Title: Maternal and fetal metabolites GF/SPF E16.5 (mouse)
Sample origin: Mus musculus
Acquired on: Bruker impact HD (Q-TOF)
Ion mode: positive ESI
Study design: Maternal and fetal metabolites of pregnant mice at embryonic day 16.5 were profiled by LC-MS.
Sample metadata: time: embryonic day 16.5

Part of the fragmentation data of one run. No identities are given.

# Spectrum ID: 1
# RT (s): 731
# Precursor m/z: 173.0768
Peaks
173.076; 100,
151.941; 5,
134.068; 6,
133.931; 12,
130.058; 11
END

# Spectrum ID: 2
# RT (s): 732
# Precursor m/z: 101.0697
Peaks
101.069; 100,
100.509; 11,
100.071; 12
END

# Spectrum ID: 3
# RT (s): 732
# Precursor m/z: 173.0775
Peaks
173.078; 100,
151.938; 8
END

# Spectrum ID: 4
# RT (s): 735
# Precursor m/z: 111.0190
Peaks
109.016; 11,
100.019; 19,
97.009; 61,
91.004; 12,
88.996; 11,
88.003; 100,
83.993; 11,
79.997; 13
END

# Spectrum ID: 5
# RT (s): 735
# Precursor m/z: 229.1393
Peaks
229.141; 100,
210.156; 7,
189.114; 11,
176.045; 5,
156.063; 10,
144.989; 7,
141.983; 11,
117.955; 9
END

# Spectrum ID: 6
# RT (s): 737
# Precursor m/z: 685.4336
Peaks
685.432; 100,
683.867; 6,
683.531; 4,
682.592; 6,
664.446; 6,
644.749; 5,
495.258; 4,
440.201; 6,
439.222; 5,
417.248; 7,
391.191; 4,
373.357; 4,
258.157; 5,
184.073; 47
END

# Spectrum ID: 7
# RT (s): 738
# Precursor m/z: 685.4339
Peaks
685.434; 100,
682.650; 3,
665.463; 2,
496.293; 2,
410.151; 2,
384.135; 2,
369.225; 2,
307.092; 3,
261.168; 2,
227.125; 3,
184.071; 39,
172.990; 3,
124.995; 4,
87.043; 5
END

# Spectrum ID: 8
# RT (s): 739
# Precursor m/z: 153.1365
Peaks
153.139; 100,
135.055; 10,
125.061; 4,
120.990; 9,
116.961; 7,
115.960; 5,
113.106; 6,
111.093; 7,
108.077; 8,
92.936; 3
END

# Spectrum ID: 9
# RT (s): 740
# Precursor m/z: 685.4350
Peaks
685.436; 100,
681.787; 3,
665.468; 3,
650.426; 3,
610.435; 2,
510.804; 3,
200.122; 2,
184.072; 31,
183.045; 2,
166.066; 2,
124.997; 3,
120.086; 2,
104.100; 2,
97.098; 2
END

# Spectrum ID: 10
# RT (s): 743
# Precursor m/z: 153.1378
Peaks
153.137; 100,
137.091; 8,
134.069; 10,
129.010; 7,
111.054; 13
END

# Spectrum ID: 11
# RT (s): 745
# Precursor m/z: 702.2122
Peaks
446.116; 18,
445.118; 54,
430.091; 17,
429.084; 27,
372.101; 28,
371.100; 100,
359.028; 19,
355.070; 57,
341.014; 17,
299.060; 23,
297.082; 23,
281.051; 27,
223.062; 40,
184.072; 45
END

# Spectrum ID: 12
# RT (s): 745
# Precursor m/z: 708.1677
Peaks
708.165; 100,
706.523; 14,
663.446; 27,
608.395; 15,
607.395; 15,
551.328; 37,
496.269; 16,
495.270; 19,
440.205; 12,
439.206; 26,
356.071; 15,
355.071; 13,
299.079; 12,
184.070; 45
END

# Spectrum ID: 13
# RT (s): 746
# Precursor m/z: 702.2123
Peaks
702.214; 15,
698.945; 18,
446.121; 22,
445.123; 32,
429.086; 16,
373.099; 17,
371.099; 69,
356.067; 21,
355.070; 63,
341.016; 18,
299.065; 29,
266.997; 30,
225.043; 16,
184.072; 100
END

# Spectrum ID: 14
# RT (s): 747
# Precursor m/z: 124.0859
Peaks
124.086; 100,
115.960; 2
END

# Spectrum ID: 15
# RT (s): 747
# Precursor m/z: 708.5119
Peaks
708.515; 100,
706.567; 15,
706.455; 15,
664.453; 37,
663.459; 49,
608.397; 21,
607.392; 45,
551.329; 36,
496.269; 21,
495.261; 40,
439.208; 21,
383.135; 17,
184.072; 57,
117.089; 15
END

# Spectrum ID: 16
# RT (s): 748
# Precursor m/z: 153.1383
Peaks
153.135; 100,
111.065; 5,
93.068; 8
END

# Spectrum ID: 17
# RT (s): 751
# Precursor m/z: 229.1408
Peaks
229.139; 100,
187.983; 10,
187.125; 9,
165.961; 21,
148.084; 8,
145.959; 21
END

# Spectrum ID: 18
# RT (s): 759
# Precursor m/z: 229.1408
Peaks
229.140; 100,
211.124; 8,
187.983; 14,
181.968; 6,
145.953; 8,
129.973; 7,
119.973; 7
END

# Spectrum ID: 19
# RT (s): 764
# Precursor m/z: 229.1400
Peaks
229.139; 100,
211.130; 4,
189.118; 4,
185.890; 5,
184.886; 6,
169.980; 6,
149.068; 4,
148.087; 10,
145.951; 5,
118.943; 6
END

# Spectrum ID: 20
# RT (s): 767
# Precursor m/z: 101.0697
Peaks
101.069; 100,
88.505; 5
END

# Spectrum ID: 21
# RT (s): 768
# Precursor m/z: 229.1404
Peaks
229.141; 100,
211.124; 2,
190.097; 7,
181.968; 5,
172.055; 10,
150.065; 6,
146.095; 5,
145.074; 6,
132.054; 6,
129.972; 3,
124.083; 5,
119.975; 5,
109.042; 7,
80.046; 6
END

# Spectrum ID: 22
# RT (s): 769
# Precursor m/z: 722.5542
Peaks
722.555; 100,
720.577; 7,
719.568; 3,
686.445; 2,
685.436; 7,
685.320; 1,
664.468; 1,
579.540; 1,
578.534; 1,
577.522; 1,
539.522; 1,
361.269; 2,
184.072; 32,
101.078; 1
END

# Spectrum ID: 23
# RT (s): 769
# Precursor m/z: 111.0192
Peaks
106.016; 13,
100.014; 14,
98.004; 8,
97.008; 45,
88.002; 100,
79.001; 13
END

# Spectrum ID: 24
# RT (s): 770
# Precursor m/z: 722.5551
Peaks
722.553; 100,
720.563; 5,
719.576; 2,
719.471; 1,
706.428; 1,
686.450; 1,
685.437; 4,
578.530; 1,
560.503; 1,
419.253; 1,
361.267; 1,
301.716; 1,
185.073; 1,
184.072; 14
END

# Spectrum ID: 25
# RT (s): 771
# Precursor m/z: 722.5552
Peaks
722.554; 100,
720.570; 6,
719.564; 1,
719.488; 1,
686.431; 2,
685.430; 5,
667.431; 1,
632.358; 1,
578.529; 1,
549.485; 1,
288.027; 1,
185.074; 3,
184.073; 18,
146.981; 1
END

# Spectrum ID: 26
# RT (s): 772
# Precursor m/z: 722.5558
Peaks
722.553; 100,
720.580; 9,
720.482; 2,
720.371; 3,
719.548; 3,
719.495; 4,
685.433; 10,
667.434; 2,
557.552; 2,
542.491; 2,
521.453; 2,
185.077; 2,
184.073; 45,
87.028; 2
END

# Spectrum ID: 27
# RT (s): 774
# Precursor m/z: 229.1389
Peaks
229.139; 100,
213.105; 11,
211.115; 11,
186.975; 11,
184.881; 11,
163.959; 12,
162.066; 11,
147.948; 13,
147.108; 14,
145.952; 21,
142.996; 9,
129.971; 15,
119.977; 15,
116.067; 8
END

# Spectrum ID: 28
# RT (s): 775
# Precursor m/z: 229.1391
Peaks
229.141; 100,
211.124; 7,
200.951; 15,
190.114; 12,
189.103; 8,
186.977; 8,
147.089; 11,
145.950; 14,
144.994; 18,
130.084; 6
END

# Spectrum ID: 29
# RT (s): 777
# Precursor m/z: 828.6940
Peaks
811.680; 16,
810.686; 32,
648.632; 25,
648.499; 9,
647.504; 8,
631.618; 16,
630.615; 15,
282.277; 8,
265.273; 25,
264.269; 97,
252.268; 11,
185.079; 10,
184.072; 100,
146.980; 12
END

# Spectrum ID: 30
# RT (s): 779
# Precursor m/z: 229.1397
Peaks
229.137; 100,
204.992; 7,
189.114; 18,
184.883; 6,
182.897; 11,
167.109; 5,
149.087; 10,
142.990; 9,
118.966; 16,
109.043; 11
END

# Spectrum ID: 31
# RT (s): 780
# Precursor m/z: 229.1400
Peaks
229.138; 100,
211.126; 15,
189.115; 9,
188.981; 8,
186.986; 8,
184.891; 7,
184.872; 13,
167.104; 8,
163.962; 11,
160.970; 7,
150.066; 11,
142.986; 9,
119.970; 11,
90.977; 9
END

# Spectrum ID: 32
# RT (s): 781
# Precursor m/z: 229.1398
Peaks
229.140; 100,
213.112; 8,
211.124; 5,
195.140; 7,
186.979; 6,
172.086; 8,
163.966; 5,
162.996; 7,
151.071; 7,
146.955; 8,
142.992; 7,
131.060; 7,
107.058; 5
END

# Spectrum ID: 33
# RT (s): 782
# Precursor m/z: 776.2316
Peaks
445.122; 20,
429.092; 19,
373.091; 20,
372.104; 21,
371.101; 70,
359.026; 24,
355.068; 100,
299.061; 33,
297.084; 31,
281.050; 19,
266.998; 17,
225.041; 24,
223.062; 40,
184.073; 69
END

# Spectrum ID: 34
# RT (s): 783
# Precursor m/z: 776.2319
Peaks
445.120; 58,
429.087; 39,
372.099; 55,
371.101; 100,
355.069; 96,
299.060; 52,
297.078; 36,
285.009; 34,
281.051; 60,
266.998; 36,
225.041; 30,
207.034; 33,
184.072; 82,
147.066; 30
END

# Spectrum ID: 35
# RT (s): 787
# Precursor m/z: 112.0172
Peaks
109.017; 49,
106.014; 37,
101.011; 14,
100.012; 24,
99.997; 16,
98.006; 33,
97.008; 37,
92.006; 22,
91.011; 8,
89.001; 23,
88.004; 100,
84.994; 16,
83.995; 26,
78.998; 44
END

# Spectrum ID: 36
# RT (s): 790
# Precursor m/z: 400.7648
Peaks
390.754; 18,
390.250; 17,
389.748; 13,
389.254; 39,
381.250; 15,
380.252; 23,
379.754; 17,
372.742; 18,
371.247; 40,
344.207; 11,
343.709; 11,
240.056; 14,
184.073; 100,
85.027; 14
END

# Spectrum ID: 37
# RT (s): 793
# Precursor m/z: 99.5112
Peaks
98.001; 32,
97.009; 48,
91.009; 32,
89.001; 25,
88.003; 100,
83.998; 24,
78.997; 52
END

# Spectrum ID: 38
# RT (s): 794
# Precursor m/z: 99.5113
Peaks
98.007; 52,
97.025; 21,
97.009; 10,
92.005; 17,
89.001; 35,
88.003; 100,
78.997; 31
END

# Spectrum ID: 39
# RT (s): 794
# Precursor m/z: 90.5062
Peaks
88.998; 30,
88.003; 100,
87.976; 10,
87.940; 9,
83.997; 19,
79.998; 35,
78.999; 38,
74.996; 11
END

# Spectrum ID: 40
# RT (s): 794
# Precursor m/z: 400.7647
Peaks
390.751; 13,
390.254; 34,
389.756; 38,
389.256; 77,
387.754; 19,
381.250; 11,
380.747; 10,
380.251; 36,
378.749; 16,
371.748; 16,
371.238; 40,
294.157; 11,
293.152; 11,
184.073; 100
END

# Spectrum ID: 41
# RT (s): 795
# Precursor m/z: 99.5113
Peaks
98.007; 70,
97.009; 100,
92.999; 13,
92.945; 11,
90.993; 13,
89.002; 81,
88.004; 92,
83.996; 15,
79.996; 11,
79.017; 14,
78.998; 26
END

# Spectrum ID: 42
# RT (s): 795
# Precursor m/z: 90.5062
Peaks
89.001; 18,
88.111; 3,
88.003; 100,
87.002; 5,
83.994; 20,
79.996; 4,
78.998; 59,
76.885; 3
END

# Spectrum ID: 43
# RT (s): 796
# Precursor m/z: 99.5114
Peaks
98.005; 27,
97.009; 58,
96.015; 6,
93.995; 7,
89.002; 53,
88.004; 100,
87.005; 9,
84.000; 8,
83.979; 9,
79.996; 7,
78.999; 81,
76.925; 5
END

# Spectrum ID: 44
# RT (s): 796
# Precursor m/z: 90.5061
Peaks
88.004; 100,
87.003; 3,
84.993; 3,
83.996; 11,
78.998; 35
END

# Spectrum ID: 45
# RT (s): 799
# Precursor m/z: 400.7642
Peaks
390.761; 18,
390.260; 31,
389.760; 27,
389.255; 70,
380.751; 28,
380.251; 38,
379.251; 23,
378.751; 13,
372.237; 15,
371.747; 22,
371.245; 59,
370.749; 16,
294.155; 16,
184.072; 100
END

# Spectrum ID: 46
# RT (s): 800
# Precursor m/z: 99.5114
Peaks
98.006; 33,
97.009; 69,
92.947; 28,
91.003; 15,
90.944; 8,
90.001; 15,
88.004; 100,
87.084; 17,
87.004; 90,
82.996; 20,
79.994; 16,
78.998; 53,
77.998; 37
END

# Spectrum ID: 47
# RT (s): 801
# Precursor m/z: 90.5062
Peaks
89.001; 12,
88.003; 76,
87.003; 100,
82.995; 10,
79.999; 4,
78.998; 18,
77.999; 23
END

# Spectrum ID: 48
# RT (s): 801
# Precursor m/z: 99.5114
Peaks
98.005; 49,
97.007; 60,
96.970; 17,
96.010; 24,
95.993; 13,
90.947; 11,
90.011; 17,
89.003; 50,
88.004; 63,
87.003; 100,
83.991; 12,
80.996; 11,
78.998; 58,
77.996; 65
END

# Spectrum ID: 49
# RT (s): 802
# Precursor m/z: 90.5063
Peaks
88.004; 36,
87.004; 100,
82.996; 6,
78.999; 15,
77.998; 31
END

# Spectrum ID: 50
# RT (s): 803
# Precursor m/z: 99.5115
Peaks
98.006; 65,
97.028; 8,
97.008; 68,
96.006; 20,
91.023; 9,
90.006; 5,
89.001; 19,
88.023; 16,
88.002; 18,
87.003; 100,
79.978; 4,
79.023; 7,
78.998; 5,
78.000; 26
END

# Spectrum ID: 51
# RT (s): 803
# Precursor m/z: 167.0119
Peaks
162.009; 11,
152.999; 6,
144.982; 4,
143.996; 40,
125.985; 100,
85.963; 6,
84.959; 92
END

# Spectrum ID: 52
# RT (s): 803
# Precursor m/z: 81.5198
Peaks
79.017; 100,
76.514; 10,
75.077; 5
END

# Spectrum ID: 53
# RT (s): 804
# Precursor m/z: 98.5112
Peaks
97.008; 100,
96.958; 5,
96.010; 41,
93.000; 18,
92.002; 7,
91.987; 6,
89.961; 5,
88.995; 11,
88.001; 38,
87.004; 62,
86.006; 9,
78.998; 52,
77.998; 32
END

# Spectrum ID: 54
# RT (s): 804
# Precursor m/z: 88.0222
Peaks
86.007; 16,
82.996; 12,
81.993; 13,
77.998; 100
END

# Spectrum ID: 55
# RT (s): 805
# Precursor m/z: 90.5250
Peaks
88.021; 4,
88.004; 15,
87.003; 100,
82.996; 10,
79.016; 4,
78.999; 11,
77.998; 27
END

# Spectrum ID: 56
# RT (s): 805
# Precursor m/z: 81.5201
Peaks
79.017; 100,
77.001; 3,
76.514; 17,
75.012; 3
END

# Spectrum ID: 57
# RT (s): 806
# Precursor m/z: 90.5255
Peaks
88.003; 13,
87.003; 100,
82.995; 8,
78.999; 4,
77.998; 33
END

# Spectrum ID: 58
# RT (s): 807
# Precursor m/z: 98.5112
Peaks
97.009; 54,
96.007; 43,
95.011; 7,
92.993; 7,
90.007; 14,
89.004; 12,
88.951; 5,
88.004; 26,
87.003; 100,
86.005; 10,
83.995; 6,
82.997; 12,
78.994; 14,
77.996; 21
END

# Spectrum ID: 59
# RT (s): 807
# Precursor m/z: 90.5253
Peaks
88.004; 10,
87.003; 100,
82.995; 11,
79.017; 3,
78.999; 4,
77.998; 30
END

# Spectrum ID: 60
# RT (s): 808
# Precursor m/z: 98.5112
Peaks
97.009; 24,
96.009; 42,
95.031; 13,
95.008; 8,
90.946; 7,
90.004; 9,
89.002; 8,
88.022; 9,
88.002; 33,
87.003; 100,
86.005; 16,
82.997; 16,
78.020; 8,
77.999; 17
END

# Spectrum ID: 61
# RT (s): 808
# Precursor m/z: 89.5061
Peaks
88.003; 7,
87.003; 100,
86.005; 11,
82.996; 8,
77.998; 45,
77.002; 3
END

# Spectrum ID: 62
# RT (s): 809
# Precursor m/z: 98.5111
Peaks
97.010; 25,
96.008; 43,
92.947; 7,
90.944; 3,
90.008; 13,
89.990; 3,
88.004; 17,
87.003; 100,
86.006; 17,
82.998; 8,
79.001; 6,
78.093; 4,
77.997; 45,
77.002; 18
END

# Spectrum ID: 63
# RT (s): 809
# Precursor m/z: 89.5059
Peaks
88.005; 3,
87.003; 100,
86.005; 14,
82.997; 10,
77.998; 31,
77.001; 6
END

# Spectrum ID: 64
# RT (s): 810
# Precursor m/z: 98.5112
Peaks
97.008; 12,
96.009; 26,
95.006; 4,
93.890; 4,
93.001; 5,
90.989; 5,
89.005; 4,
88.003; 16,
87.003; 100,
86.006; 13,
82.996; 11,
77.999; 51,
77.001; 4
END

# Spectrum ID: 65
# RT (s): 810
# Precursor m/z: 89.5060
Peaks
87.003; 100,
86.006; 8,
82.995; 6,
77.998; 32
END

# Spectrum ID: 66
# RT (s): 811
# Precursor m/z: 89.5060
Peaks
87.003; 100,
86.005; 10,
82.995; 8,
77.998; 35
END

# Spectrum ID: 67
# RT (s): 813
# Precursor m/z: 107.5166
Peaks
98.948; 51,
97.991; 29,
97.009; 51,
95.009; 92,
93.021; 100,
92.047; 51,
86.008; 69,
79.941; 51,
76.998; 80,
75.011; 44
END

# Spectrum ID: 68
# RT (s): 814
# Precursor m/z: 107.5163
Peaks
97.001; 91,
95.007; 100,
93.014; 49,
86.005; 55,
82.980; 38,
77.000; 62
END

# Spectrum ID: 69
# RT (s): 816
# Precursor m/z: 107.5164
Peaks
105.028; 31,
104.011; 34,
101.861; 29,
98.017; 35,
97.952; 26,
96.006; 44,
95.010; 45,
86.008; 100,
76.999; 60
END

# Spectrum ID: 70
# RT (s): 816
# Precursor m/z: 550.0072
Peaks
545.958; 4,
538.504; 5,
538.015; 4,
528.494; 4,
527.992; 4,
527.498; 19,
526.991; 100,
526.002; 9,
470.988; 3,
449.229; 3,
133.968; 3,
115.959; 19
END

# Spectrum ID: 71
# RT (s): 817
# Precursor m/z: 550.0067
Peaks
539.007; 4,
538.504; 10,
537.502; 7,
537.010; 4,
527.998; 6,
527.493; 22,
526.992; 100,
525.993; 11,
319.934; 5,
166.940; 4,
133.968; 8,
115.958; 28,
113.963; 4
END

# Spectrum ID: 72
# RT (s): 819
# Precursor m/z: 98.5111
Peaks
97.008; 8,
96.008; 32,
90.946; 4,
90.007; 6,
88.119; 4,
88.003; 6,
87.004; 100,
86.006; 3,
82.995; 9,
81.998; 8,
78.996; 4,
77.998; 43,
77.000; 5
END

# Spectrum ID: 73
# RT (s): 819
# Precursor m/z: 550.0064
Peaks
538.505; 5,
527.988; 7,
527.496; 23,
526.991; 100,
525.997; 5,
517.983; 5,
470.976; 3,
133.971; 11,
115.958; 34
END

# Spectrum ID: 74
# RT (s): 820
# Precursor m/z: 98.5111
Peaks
96.008; 20,
90.947; 6,
90.005; 4,
88.998; 4,
88.004; 4,
87.004; 100,
86.005; 6,
82.995; 5,
77.998; 31
END

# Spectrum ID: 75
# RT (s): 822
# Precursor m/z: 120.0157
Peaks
118.024; 12,
117.016; 18,
114.959; 6,
114.023; 9,
113.963; 25,
112.978; 23,
111.966; 9,
109.006; 6,
108.013; 100,
101.007; 7,
99.015; 8,
97.034; 8,
89.939; 6,
80.991; 6
END

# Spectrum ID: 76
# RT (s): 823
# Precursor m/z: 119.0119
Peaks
119.013; 11,
113.960; 26,
113.941; 10,
112.977; 46,
110.955; 11,
109.004; 10,
108.013; 100,
107.017; 27,
101.061; 11,
99.010; 26,
96.006; 12,
94.012; 9,
89.965; 8,
85.945; 10
END

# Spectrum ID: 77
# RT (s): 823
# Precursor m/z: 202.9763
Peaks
181.988; 13,
178.977; 39,
178.957; 25,
177.979; 23,
163.968; 22,
160.963; 100,
159.966; 15,
158.985; 13,
134.985; 15,
132.969; 16,
121.964; 22,
116.973; 50,
115.978; 16,
114.983; 10
END

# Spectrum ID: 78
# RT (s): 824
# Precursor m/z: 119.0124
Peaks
119.016; 19,
113.964; 37,
112.976; 11,
110.985; 31,
109.009; 17,
108.948; 20,
108.013; 100,
107.029; 28,
107.017; 34,
99.005; 40,
97.951; 20,
90.903; 9,
89.964; 12
END

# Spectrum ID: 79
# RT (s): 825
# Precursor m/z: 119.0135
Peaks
119.013; 22,
113.959; 13,
112.980; 18,
110.982; 11,
108.911; 10,
108.015; 100,
104.939; 11,
101.054; 11,
99.997; 15,
99.955; 12,
99.011; 9,
96.007; 12,
89.964; 10,
77.997; 14
END

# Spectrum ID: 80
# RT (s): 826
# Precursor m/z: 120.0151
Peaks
113.964; 36,
112.980; 12,
111.969; 25,
111.951; 7,
109.016; 11,
109.001; 9,
108.077; 10,
108.015; 100,
103.012; 9,
99.007; 27,
97.951; 7,
96.013; 19,
94.984; 7,
85.005; 9
END

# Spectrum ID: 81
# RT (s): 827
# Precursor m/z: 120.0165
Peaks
118.012; 5,
117.015; 8,
116.011; 4,
114.020; 4,
113.961; 17,
112.978; 11,
111.968; 16,
111.949; 5,
108.014; 100,
104.953; 4,
99.009; 20,
97.950; 6,
84.929; 6
END

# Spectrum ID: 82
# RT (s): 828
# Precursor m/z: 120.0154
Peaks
120.018; 9,
117.013; 9,
114.977; 15,
114.957; 10,
113.967; 16,
112.978; 35,
109.009; 20,
108.040; 10,
108.012; 100,
106.934; 10,
102.993; 10,
99.007; 15,
97.949; 10,
97.010; 9
END

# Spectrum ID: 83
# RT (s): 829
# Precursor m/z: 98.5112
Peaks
96.009; 27,
88.003; 4,
87.003; 100,
82.995; 11,
79.002; 3,
77.997; 15,
77.000; 3
END

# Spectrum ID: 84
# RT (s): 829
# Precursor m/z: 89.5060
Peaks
87.003; 100,
86.006; 8,
82.996; 11,
77.998; 36
END

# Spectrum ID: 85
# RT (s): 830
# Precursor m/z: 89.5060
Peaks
87.003; 100,
86.006; 9,
82.996; 8,
77.998; 36,
77.000; 4
END

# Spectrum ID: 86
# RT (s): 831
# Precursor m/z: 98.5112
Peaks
97.004; 9,
96.007; 36,
90.928; 4,
90.005; 8,
89.009; 3,
88.001; 8,
87.003; 100,
86.007; 5,
78.997; 3,
77.999; 32
END

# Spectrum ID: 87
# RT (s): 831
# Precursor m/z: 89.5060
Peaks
87.003; 100,
86.004; 9,
82.996; 9,
77.998; 38,
77.000; 3
END

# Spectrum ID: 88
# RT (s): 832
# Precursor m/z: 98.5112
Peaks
97.001; 7,
96.007; 20,
95.011; 7,
87.003; 100,
86.006; 10,
82.997; 9,
77.997; 26
END

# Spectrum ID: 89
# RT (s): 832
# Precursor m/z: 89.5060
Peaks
87.003; 100,
86.005; 10,
82.995; 8,
77.998; 35
END

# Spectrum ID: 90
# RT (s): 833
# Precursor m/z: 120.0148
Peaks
117.021; 9,
115.963; 8,
113.964; 19,
112.978; 9,
111.967; 21,
109.014; 8,
108.013; 100,
106.939; 3,
99.009; 16,
97.017; 6,
97.009; 6,
96.006; 6,
74.950; 4
END

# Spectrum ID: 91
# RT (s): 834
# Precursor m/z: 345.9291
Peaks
323.921; 100,
322.918; 47,
321.925; 30,
305.905; 31,
304.929; 28,
304.901; 32,
281.912; 30,
279.865; 25,
263.894; 36,
262.894; 29,
232.881; 67,
215.880; 27,
214.883; 38,
204.888; 72
END
